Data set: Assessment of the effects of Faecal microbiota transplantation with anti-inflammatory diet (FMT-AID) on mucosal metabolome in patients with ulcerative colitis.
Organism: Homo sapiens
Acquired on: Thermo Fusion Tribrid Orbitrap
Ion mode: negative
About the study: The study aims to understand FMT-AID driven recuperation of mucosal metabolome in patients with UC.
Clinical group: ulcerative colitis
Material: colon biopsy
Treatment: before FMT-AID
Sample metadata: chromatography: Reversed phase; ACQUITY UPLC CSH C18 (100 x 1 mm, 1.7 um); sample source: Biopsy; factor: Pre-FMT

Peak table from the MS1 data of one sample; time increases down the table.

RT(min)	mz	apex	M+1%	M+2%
3.45	257.9138	3.2e4	-	-
3.45	440.9614	1.3e4	-	-
3.45	119.9468	1.3e4	-	-
3.45	340.9932	8.3e3	-	-
3.45	377.0410	7.7e3	-	-
3.45	248.0777	6.1e3	-	-
3.45	187.9418	6.0e3	-	-
3.48	383.1146	4.5e4	-	-
3.48	305.0182	3.9e4	-	-
3.48	219.0776	2.2e4	-	-
3.48	291.8838	1.7e4	-	-
3.48	419.9883	1.4e4	-	-
3.48	425.9971	1.4e4	-	-
3.48	372.9740	1.1e4	-	-
3.48	322.8869	1.1e4	-	-
3.48	432.0139	8.7e3	-	-
3.48	137.0355	7.8e3	-	-
3.48	320.0514	5.7e3	-	-
3.48	202.0721	5.7e3	-	-
3.51	248.9606	5.9e4	-	-
3.51	90.9937	4.2e4	-	-
3.51	404.0150	2.7e4	-	-
3.51	418.0300	2.0e4	-	-
3.51	418.9796	1.9e4	-	-
3.51	440.8891	1.3e4	-	-
3.51	201.0881	1.2e4	-	-
3.51	116.9308	1.1e4	-	-
3.51	508.8765	1.0e4	-	-
3.51	359.8527	9.6e3	-	-
3.51	159.1026	7.7e3	-	-
3.51	112.9723	7.3e3	-	-
3.51	286.9700	7.1e3	-	-
3.51	168.9811	5.8e3	-	-
3.51	201.9061	5.5e3	-	-
3.51	166.0590	4.9e3	-	-
3.54	129.9756	4.5e4	-	-
3.54	91.0126	3.6e4	-	-
3.54	378.9186	3.0e4	-	-
3.54	292.1404	2.1e4	-	-
3.54	544.2376	2.0e4	-	-
3.54	240.0515	1.6e4	-	-
3.54	160.8926	1.3e4	-	-
3.54	609.0758	1.1e4	-	-
3.54	227.8944	1.1e4	-	-
3.54	352.1140	9.5e3	-	-
3.54	299.9192	9.0e3	-	-
3.54	290.1248	8.8e3	-	-
3.54	262.9119	8.7e3	-	-
3.54	177.0213	8.1e3	-	-
3.54	229.0120	5.8e3	-	-
3.54	198.8853	5.1e3	-	-
3.57	410.0320	2.3e4	-	-
3.57	343.0478	2.1e4	-	-
3.57	209.9269	1.5e4	-	-
3.57	89.0149	1.3e4	-	-
3.57	486.2321	1.1e4	-	-
3.57	364.0266	9.5e3	-	-
3.57	462.9437	8.6e3	-	-
3.57	312.0728	7.9e3	-	-
3.57	162.9397	6.6e3	-	-
3.57	285.0731	5.8e3	-	-
3.60	273.0730	3.6e4	-	-
3.60	304.0342	2.4e4	-	-
3.60	263.0442	1.0e4	-	-
3.60	99.0450	1.0e4	-	-
3.60	88.0120	9.7e3	-	-
3.60	288.1203	7.9e3	-	-
3.60	155.0713	6.3e3	-	-
3.60	114.0559	6.0e3	-	-
3.63	112.9990	2.0e4	-	-
3.63	227.0674	1.6e4	-	-
3.63	308.0890	1.2e4	-	-
3.63	290.0632	9.9e3	-	-
3.63	314.0883	9.7e3	-	-
3.63	225.0171	6.2e3	-	-
3.65	117.9189	8.0e3	-	-
3.68	267.0652	3.8e4	-	-
3.68	260.0236	2.6e4	-	-
3.68	267.0807	2.2e4	-	-
3.68	533.0064	1.4e4	-	-
3.68	501.9656	9.4e3	-	-
3.68	211.0014	8.9e3	-	-
3.68	259.1302	8.6e3	-	-
3.68	416.2152	8.5e3	-	-
3.71	90.9946	2.5e4	-	-
3.71	267.0986	1.2e4	-	-
3.71	264.0127	7.5e3	-	-
3.74	391.0163	2.3e4	-	-
3.74	489.2317	2.0e4	-	-
3.74	379.0567	1.5e4	-	-
3.74	159.8938	1.4e4	-	-
3.74	310.0570	1.4e4	-	-
3.74	201.1245	1.3e4	-	-
3.74	588.0758	9.9e3	-	-
3.74	225.1134	7.6e3	-	-
3.74	169.0506	6.3e3	-	-
3.74	237.0617	5.7e3	-	-
3.74	90.9082	5.6e3	-	-
3.77	266.0897	5.8e4	-	-
3.77	237.0916	5.1e4	-	-
3.77	547.1200	4.5e4	-	-
3.77	411.0122	3.7e4	-	-
3.77	534.1706	3.7e4	18	-
3.77	356.1214	2.8e4	-	-
3.77	325.0726	2.6e4	-	-
3.77	313.0924	2.4e4	-	-
3.77	568.3102	1.7e4	-	-
3.77	342.1057	1.5e4	-	-
3.77	238.9969	1.4e4	-	-
3.77	212.9975	1.3e4	-	-
3.77	380.0827	9.8e3	-	-
3.80	384.0985	1.2e4	-	-
3.80	364.0569	9.6e3	-	-
3.80	312.0845	8.9e3	-	-
3.80	174.9515	7.5e3	-	-
3.83	237.0882	3.6e4	-	-
3.83	173.5383	3.5e4	-	-
3.83	196.9856	2.6e4	-	-
3.83	317.0992	2.6e4	-	-
3.83	347.0400	1.3e4	-	-
3.86	274.1408	1.4e4	-	-
3.86	540.3156	9.4e3	-	-
3.86	192.0336	7.9e3	-	-
3.86	393.0198	7.7e3	-	-
3.86	195.9891	7.4e3	-	-
3.86	294.1098	7.2e3	-	-
3.86	289.0679	7.1e3	-	-
3.89	182.0458	8.2e4	-	-
3.89	267.0814	4.6e4	-	-
3.89	465.0190	3.7e4	-	-
3.89	147.0661	2.8e4	-	-
3.89	471.0360	2.2e4	-	-
3.89	327.0293	1.5e4	-	-
3.89	387.0323	1.1e4	-	-
3.89	177.0768	9.1e3	-	-
3.89	280.0943	8.4e3	-	-
3.89	175.0247	7.1e3	-	-
3.92	267.0651	8.8e4	-	-
3.92	326.0566	8.7e4	-	-
3.92	267.1210	7.9e4	-	-
3.92	451.1208	6.3e4	18	-
3.92	313.0791	5.9e4	-	-
3.92	267.0669	5.9e4	-	-
3.92	803.2361	5.6e4	-	-
3.92	325.0323	4.8e4	-	-
3.92	91.0128	4.1e4	-	-
3.92	619.1071	4.0e4	-	-
3.92	387.0230	3.6e4	-	-
3.92	697.2076	3.6e4	-	-
3.92	461.9786	3.2e4	-	-
3.92	588.0653	3.0e4	-	-
3.92	267.0609	2.8e4	-	-
3.92	343.0898	2.7e4	-	-
3.92	479.9836	2.7e4	-	-
3.92	415.0042	2.6e4	-	-
3.92	825.2181	2.4e4	-	-
3.92	687.0945	1.7e4	-	-
3.92	406.9914	1.7e4	-	-
3.92	633.1203	1.7e4	-	-
3.92	468.1109	1.7e4	-	-
3.92	267.0329	1.6e4	-	-
3.92	630.1318	1.2e4	-	-
3.92	331.0664	1.2e4	-	-
3.92	410.0006	1.1e4	-	-
3.92	293.0703	1.1e4	-	-
3.92	266.5942	1.1e4	-	-
3.92	357.0435	9.7e3	-	-
3.92	351.0348	9.2e3	-	-
3.92	383.0426	8.2e3	-	-
3.92	159.1026	5.7e3	-	-
3.95	627.0863	9.5e4	20	-
3.95	385.0094	7.5e4	-	-
3.95	596.1710	6.7e4	-	-
3.95	365.0505	5.9e4	-	-
3.95	135.0311	5.9e4	-	-
3.95	572.1472	5.7e4	-	-
3.95	366.9988	5.2e4	-	-
3.95	625.1241	4.5e4	34	-
3.95	313.0395	4.3e4	-	-
3.95	345.0802	4.1e4	-	-
3.95	318.0612	3.8e4	-	-
3.95	571.1311	3.7e4	-	-
3.95	357.1053	3.1e4	-	-
3.95	283.0818	2.9e4	-	-
3.95	818.2470	2.9e4	-	-
3.95	412.0426	2.6e4	-	-
3.95	427.0069	2.5e4	-	-
3.95	66.7682	2.4e4	-	-
3.95	380.0520	2.3e4	41	-
3.95	586.1421	2.2e4	-	-
3.95	352.0513	2.1e4	-	-
3.95	611.1820	2.0e4	-	-
3.95	640.1350	1.5e4	-	-
3.95	336.0584	1.3e4	-	-
3.95	66.7688	1.3e4	-	-
3.95	591.1097	1.2e4	-	-
3.95	380.0603	1.1e4	-	-
3.95	635.0798	1.1e4	-	-
3.95	401.9672	8.8e3	-	-
3.95	416.9997	8.4e3	-	-
